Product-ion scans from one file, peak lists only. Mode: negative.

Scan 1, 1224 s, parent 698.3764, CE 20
BEGIN PEAKS
(113.023 12)
(175.024 11)
(187.006 8)
(698.375 999)
END PEAKS

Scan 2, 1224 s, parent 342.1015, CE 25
BEGIN PEAKS
(85.029 5)
(113.024 12)
(124.007 33)
(165.092 8)
(342.102 999)
END PEAKS

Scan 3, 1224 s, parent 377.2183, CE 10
BEGIN PEAKS
(376.180 5)
(376.212 17)
(377.162 48)
(377.218 999)
END PEAKS

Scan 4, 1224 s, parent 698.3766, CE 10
BEGIN PEAKS
(187.006 6)
(698.376 999)
END PEAKS

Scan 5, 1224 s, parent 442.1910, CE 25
BEGIN PEAKS
(264.091 10)
(442.190 999)
END PEAKS

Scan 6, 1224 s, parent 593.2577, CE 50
BEGIN PEAKS
(59.012 272)
(71.012 196)
(72.991 78)
(75.007 483)
(79.956 61)
(85.028 459)
(87.007 80)
(95.012 74)
(99.007 92)
(100.039 70)
(106.064 68)
(113.023 412)
(120.080 358)
(122.096 326)
(124.075 999)
(134.096 644)
(165.102 181)
(183.101 98)
(187.006 135)
(219.149 396)
(245.165 745)
(246.168 72)
(247.180 377)
(255.186 223)
(259.181 364)
(291.170 356)
(389.269 63)
(525.269 243)
END PEAKS

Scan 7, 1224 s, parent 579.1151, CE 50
BEGIN PEAKS
(116.927 29)
(253.122 24)
(275.104 14)
(301.144 138)
(302.147 18)
(321.110 12)
(323.125 999)
(324.129 136)
(381.101 37)
(403.082 191)
(404.086 27)
(499.158 10)
END PEAKS

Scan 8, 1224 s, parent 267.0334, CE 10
BEGIN PEAKS
(187.076 19)
(267.033 999)
END PEAKS

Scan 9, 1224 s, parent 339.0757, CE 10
BEGIN PEAKS
(295.086 30)
(339.076 999)
END PEAKS

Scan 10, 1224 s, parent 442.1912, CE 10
BEGIN PEAKS
(442.191 999)
END PEAKS

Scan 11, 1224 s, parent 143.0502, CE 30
BEGIN PEAKS
(115.055 11)
(143.050 999)
END PEAKS

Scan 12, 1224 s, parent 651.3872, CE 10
BEGIN PEAKS
(187.006 5)
(651.386 999)
END PEAKS

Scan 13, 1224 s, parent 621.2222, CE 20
BEGIN PEAKS
(107.049 12)
(113.023 19)
(175.023 12)
(187.006 999)
(188.009 50)
END PEAKS

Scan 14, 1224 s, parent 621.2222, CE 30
BEGIN PEAKS
(79.956 12)
(85.028 12)
(107.049 39)
(113.023 44)
(116.927 50)
(175.023 12)
(187.006 999)
(188.009 50)
(193.034 15)
(257.078 24)
END PEAKS

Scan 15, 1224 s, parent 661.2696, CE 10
BEGIN PEAKS
(113.023 7)
(175.024 22)
(187.006 62)
(193.034 14)
(257.079 38)
(281.175 21)
(319.139 236)
(320.142 25)
(334.201 8)
(341.124 175)
(342.127 20)
(378.192 33)
(449.076 6)
(485.185 6)
(485.236 90)
(486.119 11)
(517.154 20)
(661.269 999)
END PEAKS

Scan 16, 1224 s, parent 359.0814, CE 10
BEGIN PEAKS
(358.933 10)
(359.081 999)
(359.172 63)
(359.208 49)
(359.244 15)
END PEAKS

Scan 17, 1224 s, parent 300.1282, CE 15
BEGIN PEAKS
(157.123 11)
(300.128 999)
END PEAKS

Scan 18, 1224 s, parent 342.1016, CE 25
BEGIN PEAKS
(85.029 7)
(113.024 14)
(124.007 30)
(165.092 11)
(342.102 999)
END PEAKS

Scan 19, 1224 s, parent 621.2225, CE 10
BEGIN PEAKS
(187.006 999)
(188.010 49)
END PEAKS

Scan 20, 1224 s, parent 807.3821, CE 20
BEGIN PEAKS
(59.014 17)
(85.029 23)
(113.024 266)
(167.107 17)
(175.025 252)
(176.028 18)
(185.097 22)
(193.035 29)
(325.129 999)
(326.106 28)
(326.133 44)
(343.141 81)
(365.143 47)
(369.175 53)
(385.169 215)
(479.229 64)
(480.233 43)
(481.245 978)
(482.247 60)
END PEAKS

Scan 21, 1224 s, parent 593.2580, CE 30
BEGIN PEAKS
(75.007 58)
(85.028 60)
(112.984 35)
(113.023 169)
(124.075 75)
(134.096 98)
(175.023 37)
(183.102 50)
(187.006 106)
(193.034 30)
(245.165 371)
(246.169 47)
(247.180 290)
(255.186 122)
(259.181 496)
(260.184 46)
(291.170 999)
(292.173 105)
(380.270 115)
(417.159 29)
(490.329 28)
(505.355 62)
(525.270 982)
(526.273 195)
(547.251 118)
(548.255 49)
(549.344 401)
(550.346 103)
END PEAKS

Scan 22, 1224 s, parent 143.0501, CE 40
BEGIN PEAKS
(115.055 92)
(143.050 999)
END PEAKS

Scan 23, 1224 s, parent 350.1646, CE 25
BEGIN PEAKS
(124.007 11)
(350.164 999)
END PEAKS

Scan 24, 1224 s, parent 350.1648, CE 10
BEGIN PEAKS
(350.164 999)
(350.201 9)
END PEAKS

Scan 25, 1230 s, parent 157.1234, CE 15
BEGIN PEAKS
(157.123 999)
END PEAKS

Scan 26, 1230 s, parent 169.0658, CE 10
BEGIN PEAKS
(168.837 12)
(169.066 999)
(169.123 6)
END PEAKS

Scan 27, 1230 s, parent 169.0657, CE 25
BEGIN PEAKS
(169.066 999)
END PEAKS

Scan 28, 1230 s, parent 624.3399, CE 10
BEGIN PEAKS
(624.339 999)
END PEAKS

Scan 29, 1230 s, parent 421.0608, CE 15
BEGIN PEAKS
(341.104 11)
(421.060 999)
END PEAKS

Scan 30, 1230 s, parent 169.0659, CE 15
BEGIN PEAKS
(168.837 19)
(169.066 999)
(169.123 13)
END PEAKS

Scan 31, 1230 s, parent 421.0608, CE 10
BEGIN PEAKS
(421.060 999)
(421.261 35)
END PEAKS

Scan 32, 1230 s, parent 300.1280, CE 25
BEGIN PEAKS
(124.007 11)
(157.123 20)
(246.081 16)
(282.180 7)
(300.128 999)
END PEAKS

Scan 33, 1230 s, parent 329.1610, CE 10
BEGIN PEAKS
(329.161 999)
(329.196 18)
(329.232 17)
END PEAKS

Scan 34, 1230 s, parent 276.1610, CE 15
BEGIN PEAKS
(276.132 7)
(276.161 999)
END PEAKS

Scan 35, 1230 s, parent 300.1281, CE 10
BEGIN PEAKS
(157.123 24)
(300.128 999)
END PEAKS

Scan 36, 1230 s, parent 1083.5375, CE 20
BEGIN PEAKS
(539.248 164)
(540.252 195)
(541.263 999)
(542.267 268)
(543.270 54)
END PEAKS

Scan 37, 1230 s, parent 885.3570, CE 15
BEGIN PEAKS
(85.029 12)
(113.024 184)
(175.025 386)
(193.035 20)
(405.119 999)
(479.229 363)
END PEAKS

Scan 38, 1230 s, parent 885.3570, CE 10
BEGIN PEAKS
(113.024 29)
(175.025 125)
(405.119 999)
(479.229 249)
END PEAKS

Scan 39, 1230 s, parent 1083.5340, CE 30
BEGIN PEAKS
(75.006 26)
(113.022 59)
(175.022 25)
(193.033 16)
(385.056 20)
(481.242 85)
(482.246 16)
(539.248 480)
(540.251 582)
(541.260 999)
(542.265 448)
(543.270 143)
(579.114 23)
END PEAKS

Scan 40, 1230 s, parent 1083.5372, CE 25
BEGIN PEAKS
(385.055 11)
(481.242 21)
(539.248 187)
(540.251 221)
(541.263 999)
(542.266 290)
(543.270 65)
END PEAKS

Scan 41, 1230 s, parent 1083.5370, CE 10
BEGIN PEAKS
(539.249 438)
(540.252 530)
(541.262 999)
(542.266 402)
(543.271 128)
END PEAKS

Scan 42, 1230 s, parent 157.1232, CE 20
BEGIN PEAKS
(113.061 7)
(157.123 999)
END PEAKS

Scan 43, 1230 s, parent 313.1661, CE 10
BEGIN PEAKS
(268.983 9)
(313.165 999)
END PEAKS

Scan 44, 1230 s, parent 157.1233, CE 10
BEGIN PEAKS
(156.895 10)
(157.051 14)
(157.123 999)
END PEAKS

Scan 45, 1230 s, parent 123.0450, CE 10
BEGIN PEAKS
(122.037 98)
(123.045 999)
END PEAKS

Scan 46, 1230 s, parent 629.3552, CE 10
BEGIN PEAKS
(629.354 999)
END PEAKS

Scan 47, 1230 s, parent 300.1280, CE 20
BEGIN PEAKS
(157.123 24)
(256.164 5)
(300.128 999)
END PEAKS

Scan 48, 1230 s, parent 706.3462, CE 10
BEGIN PEAKS
(113.024 23)
(175.025 91)
(300.128 17)
(405.119 999)
END PEAKS

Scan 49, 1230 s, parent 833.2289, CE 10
BEGIN PEAKS
(113.024 127)
(175.025 260)
(311.038 11)
(311.091 14)
(373.039 74)
(405.119 999)
(406.123 15)
(426.166 17)
(427.102 48)
(427.156 19)
(427.196 23)
(541.133 33)
(561.123 57)
(603.133 640)
(657.194 12)
(833.228 168)
END PEAKS

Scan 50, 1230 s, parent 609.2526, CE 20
BEGIN PEAKS
(96.959 50)
(113.023 38)
(126.904 377)
(154.995 33)
(175.023 23)
(187.006 26)
(193.034 22)
(215.016 44)
(257.027 16)
(481.244 12)
(540.252 82)
(541.264 950)
(542.268 191)
(561.231 17)
(562.234 176)
(563.182 18)
(563.245 999)
(564.250 200)
(571.140 18)
(573.138 37)
(609.253 48)
END PEAKS

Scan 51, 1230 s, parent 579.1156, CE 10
BEGIN PEAKS
(578.076 6)
(579.115 999)
END PEAKS

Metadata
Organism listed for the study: Homo sapiens
Data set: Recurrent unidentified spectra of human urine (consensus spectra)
